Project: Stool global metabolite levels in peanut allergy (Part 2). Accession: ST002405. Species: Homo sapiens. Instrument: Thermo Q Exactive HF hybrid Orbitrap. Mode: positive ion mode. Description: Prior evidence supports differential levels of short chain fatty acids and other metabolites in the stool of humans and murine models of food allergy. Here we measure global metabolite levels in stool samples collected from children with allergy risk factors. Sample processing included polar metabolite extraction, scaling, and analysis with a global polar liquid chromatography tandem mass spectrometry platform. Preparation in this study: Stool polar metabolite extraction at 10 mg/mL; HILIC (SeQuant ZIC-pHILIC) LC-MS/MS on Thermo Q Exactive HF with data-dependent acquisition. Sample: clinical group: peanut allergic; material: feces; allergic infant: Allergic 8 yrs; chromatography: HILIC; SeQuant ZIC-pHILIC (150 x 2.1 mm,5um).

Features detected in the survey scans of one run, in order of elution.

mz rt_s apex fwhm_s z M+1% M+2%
302.1966 213 6.4e5 10 1 19 -
302.2072 213 5.9e5 12 - - -
182.0815 213 5.5e5 20 - - -
639.4578 213 5.4e5 8 - - -
671.4268 213 4.5e5 8 - - -
250.1113 213 4.0e5 12 - - -
318.2273 213 3.5e5 8 - - -
609.3289 213 3.4e5 8 - - -
332.2164 213 2.9e5 13 - - -
309.1812 213 2.5e5 10 - - -
607.3104 213 2.4e5 16 - - -
255.1593 213 2.3e5 14 - - -
275.1594 213 2.3e5 10 - - -
818.5857 213 2.2e5 8 - - -
359.2272 213 2.1e5 10 - - -
360.1922 213 1.9e5 10 - - -
245.1496 213 1.9e5 10 - - -
288.1799 213 1.9e5 10 - - -
315.1919 213 1.9e5 8 - - -
327.2155 213 1.8e5 30 - - -
611.3415 213 1.7e5 10 - - -
120.0813 213 1.7e5 15 - - -
131.0858 213 1.6e5 10 - - -
237.1849 213 1.5e5 14 - - -
655.4324 213 1.4e5 8 - - -
273.1706 213 1.4e5 10 - - -
232.0977 213 1.4e5 13 - - -
389.2714 213 1.4e5 14 - - -
294.1691 213 1.3e5 16 - - -
287.1848 213 1.3e5 28 - - -
216.1233 213 1.2e5 13 - - -
290.1974 213 1.2e5 10 - - -
285.1696 213 1.1e5 6 - - -
440.3002 213 1.1e5 35 - - -
460.3255 213 1.1e5 12 - - -
393.2221 213 1.0e5 18 - - -
219.1380 213 9.9e4 44 - - -
209.1004 213 9.9e4 10 - - -
275.1394 213 9.8e4 10 - - -
244.1546 215 6.7e5 21 1 13 -
